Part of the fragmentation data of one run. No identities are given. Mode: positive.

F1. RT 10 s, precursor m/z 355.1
| ProductMz | int |
| ----- | ----- |
| 85.3 | 14.05 |
| 92.4 | 18.92 |
| 143.0 | 13.87 |
| 191.8 | 13.37 |
| 200.5 | 18.46 |
| 267.0 | 40.16 |
| 269.0 | 14.58 |
| 283.7 | 29.25 |
| 285.0 | 100.00 |
| 341.4 | 37.16 |

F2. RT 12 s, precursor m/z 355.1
| ProductMz | int |
| ----- | ----- |
| 85.3 | 15.82 |
| 92.5 | 16.25 |
| 92.5 | 12.98 |
| 192.9 | 16.38 |
| 200.5 | 13.51 |
| 267.0 | 38.84 |
| 269.0 | 12.87 |
| 283.7 | 25.07 |
| 285.0 | 100.00 |
| 341.4 | 33.42 |

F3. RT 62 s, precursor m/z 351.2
| ProductMz | int |
| ----- | ----- |
| 154.0 | 10.08 |
| 171.1 | 12.27 |
| 186.0 | 21.07 |
| 253.0 | 6.35 |
| 261.0 | 10.44 |
| 283.7 | 6.54 |
| 291.0 | 5.37 |
| 307.0 | 100.00 |
| 307.1 | 5.22 |
| 341.3 | 8.62 |

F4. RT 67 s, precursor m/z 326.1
| ProductMz | int |
| ----- | ----- |
| 85.3 | 16.88 |
| 92.4 | 11.74 |
| 92.4 | 12.51 |
| 150.1 | 100.00 |
| 164.9 | 12.24 |
| 192.9 | 10.86 |
| 193.1 | 8.87 |
| 200.5 | 12.01 |
| 244.1 | 9.00 |
| 283.7 | 17.31 |

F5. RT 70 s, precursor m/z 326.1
| ProductMz | int |
| ----- | ----- |
| 85.3 | 22.89 |
| 92.4 | 15.78 |
| 92.4 | 18.54 |
| 92.5 | 14.32 |
| 129.1 | 14.29 |
| 150.1 | 100.00 |
| 192.9 | 16.11 |
| 200.5 | 18.16 |
| 262.8 | 14.21 |
| 283.7 | 32.35 |

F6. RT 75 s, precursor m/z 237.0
| ProductMz | int |
| ----- | ----- |
| 69.4 | 28.10 |
| 69.5 | 18.31 |
| 85.3 | 15.39 |
| 92.4 | 19.74 |
| 92.5 | 14.49 |
| 133.0 | 27.95 |
| 143.0 | 15.48 |
| 191.8 | 14.94 |
| 200.5 | 16.44 |
| 219.0 | 100.00 |

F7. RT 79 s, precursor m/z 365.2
| ProductMz | int |
| ----- | ----- |
| 92.5 | 7.62 |
| 144.1 | 8.94 |
| 185.1 | 100.00 |
| 193.0 | 7.62 |
| 200.5 | 7.69 |
| 278.1 | 18.18 |
| 283.7 | 12.76 |
| 289.1 | 8.75 |
| 306.1 | 8.45 |
| 341.3 | 19.13 |

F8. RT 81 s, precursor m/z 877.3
| ProductMz | int |
| ----- | ----- |
| 283.7 | 10.75 |
| 341.3 | 15.41 |
| 467.2 | 9.47 |
| 569.2 | 8.93 |
| 585.2 | 21.75 |
| 672.7 | 9.64 |
| 715.3 | 10.06 |
| 731.3 | 100.00 |
| 854.5 | 10.88 |
| 854.7 | 6.00 |

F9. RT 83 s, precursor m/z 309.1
| ProductMz | int |
| ----- | ----- |
| 85.3 | 17.04 |
| 92.4 | 14.15 |
| 92.5 | 10.58 |
| 181.0 | 14.00 |
| 192.9 | 13.20 |
| 199.0 | 100.00 |
| 200.5 | 11.28 |
| 211.0 | 19.65 |
| 229.0 | 14.60 |
| 283.7 | 22.72 |

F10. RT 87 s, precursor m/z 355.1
| ProductMz | int |
| ----- | ----- |
| 85.3 | 22.60 |
| 92.4 | 18.27 |
| 92.5 | 14.90 |
| 222.0 | 34.16 |
| 223.0 | 26.05 |
| 267.0 | 41.02 |
| 269.0 | 18.44 |
| 283.7 | 22.86 |
| 285.0 | 100.00 |
| 341.3 | 40.33 |

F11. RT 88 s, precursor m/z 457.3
| ProductMz | int |
| ----- | ----- |
| 192.9 | 5.64 |
| 192.9 | 5.66 |
| 192.9 | 6.26 |
| 200.5 | 7.50 |
| 229.2 | 100.00 |
| 262.8 | 6.03 |
| 281.1 | 9.41 |
| 283.7 | 11.96 |
| 341.3 | 20.56 |
| 343.2 | 5.75 |

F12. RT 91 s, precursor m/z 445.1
| ProductMz | int |
| ----- | ----- |
| 129.1 | 16.43 |
| 129.2 | 19.63 |
| 192.9 | 14.99 |
| 193.0 | 18.25 |
| 193.1 | 14.38 |
| 200.5 | 15.70 |
| 283.7 | 27.10 |
| 341.3 | 44.68 |
| 343.2 | 16.05 |
| 429.1 | 100.00 |

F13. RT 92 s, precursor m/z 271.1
| ProductMz | int |
| ----- | ----- |
| 69.4 | 6.93 |
| 69.4 | 13.84 |
| 69.5 | 9.11 |
| 69.5 | 7.10 |
| 85.3 | 11.69 |
| 92.5 | 9.05 |
| 129.1 | 6.49 |
| 139.0 | 100.00 |
| 192.9 | 6.13 |
| 200.5 | 7.14 |

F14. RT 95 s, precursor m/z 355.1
| ProductMz | int |
| ----- | ----- |
| 85.3 | 17.19 |
| 92.5 | 11.98 |
| 143.0 | 14.83 |
| 200.5 | 11.61 |
| 223.0 | 53.56 |
| 267.0 | 39.31 |
| 269.0 | 18.73 |
| 283.7 | 20.63 |
| 285.0 | 100.00 |
| 341.3 | 33.33 |

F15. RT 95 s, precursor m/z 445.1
| ProductMz | int |
| ----- | ----- |
| 129.1 | 12.82 |
| 129.2 | 13.11 |
| 191.8 | 14.18 |
| 192.9 | 12.35 |
| 193.1 | 14.66 |
| 200.5 | 13.54 |
| 262.8 | 12.89 |
| 283.7 | 23.97 |
| 341.3 | 33.59 |
| 429.1 | 100.00 |

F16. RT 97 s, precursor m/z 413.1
| ProductMz | int |
| ----- | ----- |
| 120.2 | 15.41 |
| 129.1 | 14.87 |
| 143.0 | 13.51 |
| 191.8 | 13.11 |
| 192.9 | 17.64 |
| 200.5 | 13.13 |
| 267.1 | 100.00 |
| 283.7 | 26.61 |
| 301.1 | 13.68 |
| 341.3 | 38.55 |

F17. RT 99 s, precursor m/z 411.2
| ProductMz | int |
| ----- | ----- |
| 129.1 | 12.04 |
| 193.0 | 9.57 |
| 193.0 | 11.85 |
| 193.1 | 10.77 |
| 200.5 | 10.85 |
| 262.8 | 11.11 |
| 283.7 | 26.83 |
| 298.1 | 100.00 |
| 341.3 | 35.50 |
| 343.2 | 10.04 |

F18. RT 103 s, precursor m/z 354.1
| ProductMz | int |
| ----- | ----- |
| 85.3 | 18.23 |
| 92.4 | 12.35 |
| 92.5 | 14.23 |
| 200.5 | 12.47 |
| 267.0 | 36.30 |
| 269.0 | 12.89 |
| 283.7 | 22.03 |
| 285.0 | 100.00 |
| 341.3 | 33.98 |
| 343.2 | 13.07 |

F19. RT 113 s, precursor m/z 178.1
| ProductMz | int |
| ----- | ----- |
| 54.1 | 26.10 |
| 54.1 | 38.31 |
| 54.1 | 44.12 |
| 54.1 | 35.47 |
| 54.1 | 23.39 |
| 69.5 | 22.28 |
| 85.3 | 22.56 |
| 105.0 | 92.53 |
| 152.0 | 100.00 |
| 162.1 | 22.79 |

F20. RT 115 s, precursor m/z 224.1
| ProductMz | int |
| ----- | ----- |
| 54.1 | 23.49 |
| 54.1 | 32.03 |
| 54.1 | 32.96 |
| 54.1 | 19.93 |
| 69.4 | 18.85 |
| 85.3 | 18.35 |
| 110.0 | 100.00 |
| 128.0 | 19.82 |
| 182.1 | 20.70 |
| 206.1 | 30.81 |

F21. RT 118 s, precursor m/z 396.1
| ProductMz | int |
| ----- | ----- |
| 129.1 | 11.69 |
| 143.0 | 10.58 |
| 192.9 | 10.68 |
| 193.0 | 10.68 |
| 193.0 | 8.96 |
| 200.5 | 9.69 |
| 220.1 | 85.45 |
| 283.7 | 19.96 |
| 341.3 | 27.64 |
| 378.1 | 100.00 |

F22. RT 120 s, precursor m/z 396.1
| ProductMz | int |
| ----- | ----- |
| 120.2 | 6.43 |
| 129.1 | 6.30 |
| 143.0 | 7.01 |
| 192.9 | 8.83 |
| 200.5 | 7.76 |
| 220.1 | 100.00 |
| 262.8 | 6.19 |
| 283.7 | 16.67 |
| 341.3 | 21.46 |
| 378.1 | 71.97 |

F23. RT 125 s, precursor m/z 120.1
| ProductMz | int |
| ----- | ----- |
| 54.1 | 6.23 |
| 54.1 | 10.45 |
| 54.1 | 9.39 |
| 54.1 | 5.89 |
| 54.1 | 5.83 |
| 54.1 | 5.58 |
| 69.5 | 6.11 |
| 91.1 | 7.26 |
| 93.1 | 100.00 |
| 103.1 | 94.68 |

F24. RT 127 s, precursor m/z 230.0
| ProductMz | int |
| ----- | ----- |
| 54.0 | 7.13 |
| 54.0 | 11.68 |
| 54.1 | 11.44 |
| 54.1 | 5.41 |
| 54.1 | 5.36 |
| 54.1 | 4.86 |
| 69.4 | 5.71 |
| 85.3 | 5.24 |
| 142.1 | 6.70 |
| 150.1 | 100.00 |

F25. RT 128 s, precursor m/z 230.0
| ProductMz | int |
| ----- | ----- |
| 54.0 | 9.49 |
| 54.0 | 15.06 |
| 54.1 | 7.01 |
| 54.1 | 7.53 |
| 54.1 | 7.81 |
| 54.1 | 8.65 |
| 54.1 | 7.62 |
| 69.4 | 7.04 |
| 85.3 | 7.62 |
| 150.1 | 100.00 |

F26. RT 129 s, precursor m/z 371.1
| ProductMz | int |
| ----- | ----- |
| 92.4 | 9.42 |
| 92.4 | 9.36 |
| 92.5 | 10.00 |
| 129.1 | 9.67 |
| 192.9 | 11.40 |
| 200.5 | 11.44 |
| 270.2 | 9.47 |
| 283.7 | 17.24 |
| 341.3 | 25.02 |
| 355.1 | 100.00 |

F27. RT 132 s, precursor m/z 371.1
| ProductMz | int |
| ----- | ----- |
| 92.4 | 11.30 |
| 92.4 | 13.34 |
| 92.5 | 8.97 |
| 129.1 | 11.24 |
| 129.1 | 9.18 |
| 192.9 | 9.66 |
| 200.5 | 11.40 |
| 283.7 | 18.57 |
| 341.3 | 29.05 |
| 355.1 | 100.00 |

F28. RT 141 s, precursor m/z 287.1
| ProductMz | int |
| ----- | ----- |
| 69.4 | 9.27 |
| 69.4 | 11.19 |
| 69.4 | 9.06 |
| 85.3 | 10.76 |
| 129.2 | 6.77 |
| 177.1 | 100.00 |
| 192.8 | 7.17 |
| 193.0 | 10.39 |
| 200.5 | 8.71 |
| 283.7 | 10.21 |

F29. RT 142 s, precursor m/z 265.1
| ProductMz | int |
| ----- | ----- |
| 69.4 | 17.55 |
| 69.4 | 34.35 |
| 69.4 | 23.56 |
| 85.3 | 23.49 |
| 92.4 | 16.38 |
| 135.0 | 30.37 |
| 153.1 | 28.71 |
| 171.1 | 22.75 |
| 192.9 | 18.99 |
| 247.1 | 100.00 |

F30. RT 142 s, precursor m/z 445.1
| ProductMz | int |
| ----- | ----- |
| 129.2 | 11.79 |
| 191.8 | 12.51 |
| 193.0 | 13.00 |
| 193.1 | 13.54 |
| 200.5 | 14.87 |
| 262.8 | 13.64 |
| 283.7 | 31.25 |
| 341.3 | 40.33 |
| 343.2 | 15.98 |
| 429.1 | 100.00 |

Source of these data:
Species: Homo sapiens
Instrument: LTQ Orbitrap
This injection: material: urine; time: 0 min; treatment: bilberry (Vaccinium myrtillus) supplement; method: positive ionization, DDA, LTQ Orbitrap
Study: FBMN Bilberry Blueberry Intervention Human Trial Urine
